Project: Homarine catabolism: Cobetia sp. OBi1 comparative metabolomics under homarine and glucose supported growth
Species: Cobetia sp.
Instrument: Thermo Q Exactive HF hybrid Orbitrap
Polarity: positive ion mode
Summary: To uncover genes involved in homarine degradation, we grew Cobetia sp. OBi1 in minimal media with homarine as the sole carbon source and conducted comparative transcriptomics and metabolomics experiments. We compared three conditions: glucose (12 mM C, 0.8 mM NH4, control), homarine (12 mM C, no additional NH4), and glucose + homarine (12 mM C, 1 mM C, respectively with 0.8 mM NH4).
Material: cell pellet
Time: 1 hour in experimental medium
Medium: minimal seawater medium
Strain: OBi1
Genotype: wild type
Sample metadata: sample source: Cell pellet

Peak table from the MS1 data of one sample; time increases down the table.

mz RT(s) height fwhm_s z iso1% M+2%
185.165 378 1.8e4 66 - - -
430.037 378 1.6e4 21 - - -
310.045 378 1.4e4 9 - - -
85.040 378 1.3e4 6 - - -
120.091 378 1.0e4 11 - - -
260.151 378 9.4e3 12 - - -
339.265 379 6.0e4 85 - - -
313.997 379 5.6e4 86 - - -
343.296 379 2.6e4 154 - - -
709.516 379 1.9e4 30 - - -
332.186 379 1.4e4 8 - - -
163.075 379 1.3e4 8 - - -
114.067 379 1.1e4 11 - - -
117.139 379 8.0e3 16 - - -
413.988 380 4.0e4 77 - - -
200.054 380 2.2e4 25 - - -
183.101 380 1.8e4 25 - - -
114.105 380 9.8e3 12 - - -
680.480 381 2.3e4 35 - - -
170.101 381 2.3e4 185 - - -
193.134 381 1.7e4 24 - - -
339.921 381 1.7e4 37 - - -
262.238 381 1.6e4 23 - - -
234.919 381 1.6e4 56 - - -
123.081 381 1.2e4 5 - - -
721.507 381 1.0e4 8 - - -
78.035 382 4.0e4 5 - - -
170.118 382 3.0e4 85 - - -
294.952 382 2.4e4 13 - - -
114.075 382 2.3e4 162 - - -
123.100 382 1.7e4 21 - - -
188.128 382 1.5e4 15 - - -
95.063 382 1.4e4 10 - - -
403.026 382 1.4e4 33 - - -
388.212 382 1.4e4 51 - - -
113.046 382 1.3e4 35 - - -
194.887 382 1.3e4 14 - - -
107.967 382 1.2e4 18 - - -
229.199 382 1.0e4 7 - - -
456.884 382 1.0e4 14 - - -
383.400 383 3.2e4 60 - - -
195.099 383 2.1e4 27 - - -
285.201 383 2.1e4 40 - - -
124.040 383 1.9e4 23 - - -
342.108 383 1.9e4 24 - - -
188.958 383 1.5e4 57 - - -
219.900 383 1.2e4 7 - - -
115.076 383 1.1e4 6 - - -
72.045 383 8.9e3 11 - - -
158.165 384 4.6e4 83 - - -
258.280 384 1.8e4 18 - - -
322.848 384 1.2e4 18 - - -
107.071 384 1.2e4 21 - - -
122.097 385 1.1e5 73 - - -
184.181 385 5.7e4 93 - - -
86.085 385 1.2e4 16 - - -
89.080 386 7.4e4 150 - - -
106.053 386 5.4e4 79 - - -
198.099 386 3.1e4 19 - - -
137.936 386 2.2e4 15 - - -
369.136 386 2.1e4 34 - - -
256.166 386 1.8e4 21 - - -
146.081 386 1.3e4 11 - - -
171.186 386 1.2e4 9 - - -
101.108 386 1.1e4 56 - - -
198.149 386 1.1e4 55 - - -
113.060 386 1.0e4 13 - - -
121.051 386 8.3e3 10 - - -
536.166 386 8.1e3 6 - - -
240.110 387 5.7e4 21 - - -
123.092 387 2.3e4 75 - - -
174.113 387 2.2e4 85 - - -
105.954 387 2.0e4 28 - - -
95.086 387 2.0e4 172 - - -
181.015 387 1.8e4 29 - - -
199.181 387 1.7e4 26 - - -
231.252 387 1.7e4 49 - - -
239.148 387 1.2e4 17 - - -
218.154 387 9.9e3 8 - - -
67.030 387 8.4e3 9 - - -
101.116 387 8.2e3 4 - - -
148.097 388 1.1e5 25 - - -
224.115 388 3.5e4 20 - - -
210.135 388 1.8e4 24 - - -
469.939 388 1.6e4 24 - - -
295.067 388 1.4e4 10 - - -
90.111 388 1.4e4 13 - - -
112.113 388 1.3e4 24 - - -
364.234 388 1.2e4 14 - - -
89.073 388 9.3e3 9 - - -
62.983 389 3.1e4 49 - - -
240.143 389 2.6e4 57 - - -
252.940 389 2.6e4 77 - - -
119.036 389 1.2e4 22 - - -
384.359 389 9.9e3 16 - - -
123.081 389 1.8e4 16 - - -
132.965 389 1.6e4 29 - - -
443.033 389 1.5e4 13 - - -
154.073 389 1.3e4 9 - - -
195.089 389 1.1e4 7 - - -
